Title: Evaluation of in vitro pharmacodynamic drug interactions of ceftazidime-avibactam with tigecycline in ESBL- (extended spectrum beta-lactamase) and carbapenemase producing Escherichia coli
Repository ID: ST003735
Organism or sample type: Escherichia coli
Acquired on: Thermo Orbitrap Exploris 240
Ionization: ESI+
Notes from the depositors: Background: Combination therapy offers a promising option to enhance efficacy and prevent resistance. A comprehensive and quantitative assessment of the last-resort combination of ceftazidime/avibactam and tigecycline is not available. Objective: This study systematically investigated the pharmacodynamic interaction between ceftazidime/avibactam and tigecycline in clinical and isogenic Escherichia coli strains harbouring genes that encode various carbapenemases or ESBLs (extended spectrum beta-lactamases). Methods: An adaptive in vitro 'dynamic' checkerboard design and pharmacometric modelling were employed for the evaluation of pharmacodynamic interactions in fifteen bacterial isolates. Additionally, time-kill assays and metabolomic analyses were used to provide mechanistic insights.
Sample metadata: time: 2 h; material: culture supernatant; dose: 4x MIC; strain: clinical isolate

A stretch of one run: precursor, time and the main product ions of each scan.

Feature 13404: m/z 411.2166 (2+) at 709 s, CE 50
mz, RA
86.060, 22
94.692, 5
127.087, 100
141.103, 8
143.082, 17
155.082, 23
171.077, 19
228.400, 6
228.425, 9
255.146, 5
312.166, 5
339.164, 5
400.226, 5
497.282, 7
554.303, 12
650.332, 8
667.351, 75
668.355, 7

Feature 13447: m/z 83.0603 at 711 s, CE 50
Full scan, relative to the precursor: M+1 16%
mz, RA
42.034, 2
56.049, 15
59.580, 2
80.492, 1
83.060, 100

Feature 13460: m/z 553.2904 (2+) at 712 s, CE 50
mz, RA
126.160, 19
143.794, 19
194.370, 20
228.405, 100
228.436, 47
240.543, 20
261.399, 18
280.406, 21
382.706, 17
450.560, 22
731.436, 21
837.709, 19

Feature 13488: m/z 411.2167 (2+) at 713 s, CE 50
mz, RA
86.060, 26
127.087, 100
141.102, 9
143.082, 12
155.081, 23
158.093, 6
170.042, 9
171.077, 18
175.120, 6
228.413, 16
255.145, 6
312.166, 7
396.189, 7
411.222, 15
497.280, 7
554.302, 14
667.352, 79
668.356, 11

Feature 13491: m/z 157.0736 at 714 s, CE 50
mz, RA
83.061, 7
84.063, 13
94.048, 10
96.064, 9
110.071, 25
111.075, 100

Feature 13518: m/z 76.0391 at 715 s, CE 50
mz, RA
59.068, 100
76.039, 42

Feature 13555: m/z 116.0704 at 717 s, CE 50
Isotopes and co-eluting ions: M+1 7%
mz, RA
70.065, 100
116.071, 22

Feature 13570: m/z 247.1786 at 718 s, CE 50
mz, RA
56.049, 4
84.081, 100
85.084, 73
230.158, 5

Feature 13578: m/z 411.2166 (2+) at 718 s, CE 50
mz, RA
86.060, 16
127.087, 100
140.083, 6
141.102, 5
143.082, 13
155.082, 19
171.077, 16
228.421, 10
255.147, 9
312.166, 7
554.301, 9
650.327, 8
667.352, 62
668.353, 9

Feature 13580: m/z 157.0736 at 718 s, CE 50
mz, RA
83.061, 8
84.063, 11
94.048, 9
96.064, 7
110.071, 23
111.075, 100

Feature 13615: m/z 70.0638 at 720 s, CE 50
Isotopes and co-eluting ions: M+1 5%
mz, RA
43.054, 1
68.049, 1
70.065, 100

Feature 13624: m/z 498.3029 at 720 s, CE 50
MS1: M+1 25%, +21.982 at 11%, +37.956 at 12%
mz, RA
70.065, 35
147.386, 17
173.034, 15
191.944, 16
228.374, 23
228.422, 100

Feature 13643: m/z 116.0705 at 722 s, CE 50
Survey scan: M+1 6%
mz, RA
70.065, 100
116.070, 21

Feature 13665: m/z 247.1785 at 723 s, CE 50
mz, RA
84.081, 100
85.084, 72
130.106, 4
230.158, 6

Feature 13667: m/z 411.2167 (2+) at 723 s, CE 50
mz, RA
86.060, 17
118.567, 6
127.087, 100
143.082, 12
147.016, 6
150.838, 5
155.082, 22
171.077, 16
183.076, 6
228.409, 66
228.440, 10
268.130, 6
312.167, 8
329.195, 6
480.249, 5
554.303, 7
667.354, 83
668.358, 15

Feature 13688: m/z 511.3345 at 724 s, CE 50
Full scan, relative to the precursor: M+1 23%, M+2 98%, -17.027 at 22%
mz, RA
60.955, 69
70.065, 100
84.081, 85
180.071, 54
275.922, 49

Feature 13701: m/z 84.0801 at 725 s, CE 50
mz, RA
55.054, 2
56.049, 20
67.054, 2
69.057, 1
84.081, 100

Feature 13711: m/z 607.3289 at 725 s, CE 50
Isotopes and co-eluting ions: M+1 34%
mz, RA
70.065, 63
84.080, 39
190.171, 28
228.341, 35
228.389, 99
228.437, 100
228.447, 90

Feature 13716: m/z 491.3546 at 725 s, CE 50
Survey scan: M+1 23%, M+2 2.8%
mz, RA
70.065, 70
72.081, 100
84.044, 55
84.081, 67
86.097, 97
102.055, 56
129.102, 44
192.116, 28

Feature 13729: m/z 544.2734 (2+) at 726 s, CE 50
mz, RA
147.525, 16
207.410, 16
228.365, 18
228.417, 100
228.472, 17

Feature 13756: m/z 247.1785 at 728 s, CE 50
mz, RA
56.049, 5
84.081, 100
85.084, 72
129.102, 4
130.106, 4
230.158, 5

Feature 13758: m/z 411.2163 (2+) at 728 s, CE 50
mz, RA
127.087, 45
155.081, 14
228.395, 16
228.426, 100
417.794, 8
667.349, 33

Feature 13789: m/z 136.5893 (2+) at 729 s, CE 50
mz, RA
60.056, 13
70.065, 100
71.068, 5
91.054, 7
116.071, 7
130.097, 4
175.119, 16
228.400, 6
228.431, 9

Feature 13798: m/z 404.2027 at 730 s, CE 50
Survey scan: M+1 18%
mz, RA
70.065, 57
72.081, 70
78.102, 26
84.081, 100
86.897, 28
209.184, 31
307.985, 30

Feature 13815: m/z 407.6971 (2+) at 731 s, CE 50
mz, RA
129.102, 46
163.879, 26
219.042, 29
228.401, 84
228.433, 100
570.302, 38

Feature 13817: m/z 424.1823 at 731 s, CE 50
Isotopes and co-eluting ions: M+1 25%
mz, RA
84.081, 76
86.096, 26
110.071, 100
124.831, 30
129.102, 40
156.048, 27
224.230, 29
249.135, 62
270.284, 30
279.225, 27
292.177, 90

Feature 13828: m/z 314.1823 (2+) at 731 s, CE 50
mz, RA
70.065, 19
72.781, 6
77.428, 6
84.081, 18
84.105, 6
86.096, 15
139.087, 12
167.081, 10
197.103, 7
209.093, 9
224.765, 6
228.423, 100
273.340, 6
281.621, 5
298.237, 7
381.476, 5
402.247, 16
415.607, 6

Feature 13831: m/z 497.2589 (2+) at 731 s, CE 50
mz, RA
111.545, 16
118.709, 14
171.078, 14
228.406, 100
228.438, 41
962.893, 15

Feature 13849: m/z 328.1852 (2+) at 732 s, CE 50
mz, RA
70.065, 100
71.421, 10
72.081, 41
75.055, 12
84.044, 44
112.086, 12
115.087, 13
181.097, 13
197.105, 10
228.412, 36
241.133, 12
247.149, 11
270.160, 10
309.980, 10
328.186, 26
387.300, 11
388.226, 12
423.776, 10

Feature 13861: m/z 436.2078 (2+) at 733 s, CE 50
mz, RA
95.288, 14
115.087, 17
127.087, 100
137.881, 16
140.083, 16
155.082, 23
169.435, 15
175.118, 15
224.102, 15
228.408, 40
255.145, 19
274.188, 16
312.165, 19
513.272, 19
570.302, 60
571.301, 22
653.337, 24
654.339, 15

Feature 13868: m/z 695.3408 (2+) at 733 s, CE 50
mz, RA
155.081, 18
157.410, 16
187.109, 40
197.105, 15
228.354, 16
228.414, 100
228.462, 24
423.782, 16
454.233, 16
466.307, 15
500.819, 16
936.437, 36

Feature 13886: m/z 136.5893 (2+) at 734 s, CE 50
mz, RA
70.065, 100
74.572, 19
91.054, 66
94.566, 18
107.534, 19
151.745, 17
175.119, 22
197.841, 18
228.415, 41

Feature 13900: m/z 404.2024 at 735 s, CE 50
mz, RA
72.081, 12
84.081, 21
86.279, 10
100.317, 8
128.323, 7
147.116, 10
228.418, 100
268.448, 8

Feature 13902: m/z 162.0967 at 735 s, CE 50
mz, RA
87.074, 17
96.597, 6
115.088, 100

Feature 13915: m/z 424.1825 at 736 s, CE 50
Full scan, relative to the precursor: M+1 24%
mz, RA
84.081, 58
110.071, 95
207.192, 39
243.845, 32
249.134, 60
292.178, 100
304.008, 42

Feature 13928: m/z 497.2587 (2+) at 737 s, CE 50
mz, RA
200.457, 15
228.407, 100
300.267, 15
689.308, 15

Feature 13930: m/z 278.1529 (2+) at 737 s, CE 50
mz, RA
59.080, 10
61.011, 11
62.619, 10
66.857, 10
70.065, 24
84.081, 100
104.053, 21
129.103, 21
130.086, 25
147.113, 19
164.744, 10
228.411, 74
372.481, 11
512.079, 11

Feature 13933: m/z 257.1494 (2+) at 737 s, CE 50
mz, RA
55.054, 11
70.065, 44
72.081, 100
83.060, 6
86.060, 13
98.060, 12
98.096, 38
110.071, 41
112.087, 7
114.103, 5
116.070, 6
142.097, 32
158.093, 8
228.400, 13
228.433, 15

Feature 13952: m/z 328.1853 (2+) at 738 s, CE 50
mz, RA
70.065, 92
72.081, 30
84.044, 36
95.060, 19
111.479, 20
115.087, 20
152.105, 15
170.212, 18
228.407, 100
243.393, 17
245.835, 17
328.187, 23
388.233, 22

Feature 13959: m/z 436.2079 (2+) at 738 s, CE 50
mz, RA
99.511, 13
127.086, 63
139.086, 14
141.593, 12
155.082, 29
158.093, 17
168.800, 15
228.413, 45
255.145, 21
407.689, 13
513.278, 23
570.299, 100
653.340, 42
717.324, 17
789.316, 15

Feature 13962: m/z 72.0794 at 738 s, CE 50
mz, RA
55.054, 100
57.057, 13
72.081, 89

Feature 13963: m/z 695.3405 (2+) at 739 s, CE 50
mz, RA
154.934, 8
155.081, 12
162.180, 8
171.077, 25
187.108, 24
197.103, 24
220.726, 8
228.417, 100
239.409, 7
300.121, 11
454.231, 21
513.242, 14
538.840, 10
669.336, 13
677.350, 8
908.456, 20
936.460, 30

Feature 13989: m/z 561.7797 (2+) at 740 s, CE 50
mz, RA
127.086, 28
182.193, 19
187.108, 38
188.741, 22
228.399, 47
228.430, 100
313.888, 21
645.523, 22
669.323, 38

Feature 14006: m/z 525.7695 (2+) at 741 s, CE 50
mz, RA
127.087, 37
145.406, 16
155.081, 17
156.893, 15
171.078, 19
179.534, 15
228.422, 100
461.424, 18
896.456, 26

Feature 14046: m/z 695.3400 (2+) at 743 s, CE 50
mz, RA
155.081, 41
171.076, 70
187.108, 100
197.103, 73
228.425, 47
268.130, 26
300.120, 25
357.176, 32
454.230, 52
513.244, 38
584.311, 21
669.333, 31
721.347, 24
778.362, 24
908.459, 35
936.451, 94
1053.189, 20
1175.608, 22

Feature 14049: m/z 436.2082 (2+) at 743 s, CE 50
mz, RA
121.065, 24
126.442, 20
127.087, 74
156.743, 27
228.419, 100
498.763, 27
513.279, 31
570.301, 51
653.336, 36
752.678, 24

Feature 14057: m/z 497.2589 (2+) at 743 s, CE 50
mz, RA
105.694, 14
127.087, 14
228.418, 100
479.993, 13

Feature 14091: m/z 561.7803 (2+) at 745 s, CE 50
mz, RA
129.103, 13
151.085, 8
187.108, 19
187.255, 10
228.418, 100
270.340, 9
296.583, 10
311.119, 9
641.333, 9
669.333, 15

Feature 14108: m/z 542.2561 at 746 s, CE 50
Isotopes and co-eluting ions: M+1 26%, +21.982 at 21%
mz, RA
70.065, 100
110.071, 32
129.102, 26
143.955, 22

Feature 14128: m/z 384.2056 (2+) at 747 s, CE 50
mz, RA
80.856, 28
84.081, 50
86.060, 87
101.071, 35
110.071, 100
228.403, 81
228.447, 40
285.070, 32
287.834, 32
542.072, 28

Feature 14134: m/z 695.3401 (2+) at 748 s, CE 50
mz, RA
159.367, 30
171.076, 63
187.108, 100
197.103, 49
228.422, 99
236.855, 28
300.119, 41
450.058, 30
454.232, 54
908.463, 44
936.450, 65

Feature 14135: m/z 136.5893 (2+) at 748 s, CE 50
mz, RA
60.056, 11
70.065, 100
116.070, 7
175.119, 15
228.408, 6

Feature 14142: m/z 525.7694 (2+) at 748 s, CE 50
mz, RA
112.087, 27
127.087, 100
127.759, 24
153.111, 24
155.082, 29
171.076, 28
228.400, 49
228.431, 71
287.316, 22
817.457, 27
896.462, 53

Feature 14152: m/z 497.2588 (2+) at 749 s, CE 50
mz, RA
127.087, 40
129.103, 28
141.103, 24
147.113, 20
171.076, 31
226.156, 20
228.425, 100
244.164, 22
301.188, 23
475.257, 17
481.253, 20
525.238, 18
665.341, 23
678.353, 21
706.365, 23
750.361, 17
854.498, 17
880.217, 17

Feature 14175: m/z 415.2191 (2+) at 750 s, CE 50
mz, RA
129.103, 28
139.087, 61
152.698, 18
223.144, 72
228.401, 70
228.433, 85
264.671, 18
266.185, 22
283.213, 100
296.170, 22

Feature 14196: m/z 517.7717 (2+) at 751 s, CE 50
mz, RA
127.087, 15
129.103, 20
131.210, 12
147.112, 12
150.299, 11
155.082, 13
173.140, 12
228.398, 49
228.430, 100
301.185, 21
308.133, 17
382.715, 12
566.269, 33
639.347, 13
706.364, 27
771.794, 12

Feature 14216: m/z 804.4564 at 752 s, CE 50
mz, RA
87.495, 11
100.649, 11
107.980, 13
167.528, 11
228.370, 30
228.420, 100
228.471, 24
228.524, 11
518.078, 15
616.215, 12

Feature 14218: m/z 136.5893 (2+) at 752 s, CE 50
mz, RA
60.056, 11
70.065, 100
116.071, 7
175.119, 17

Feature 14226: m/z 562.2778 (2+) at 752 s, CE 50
mz, RA
127.087, 100
217.514, 46
228.406, 94
228.435, 74
325.898, 48
327.187, 50
350.696, 45
811.409, 99

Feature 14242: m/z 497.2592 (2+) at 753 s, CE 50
mz, RA
127.087, 19
152.082, 14
211.051, 15
228.412, 100
320.013, 14
338.746, 15
469.270, 18
621.351, 20
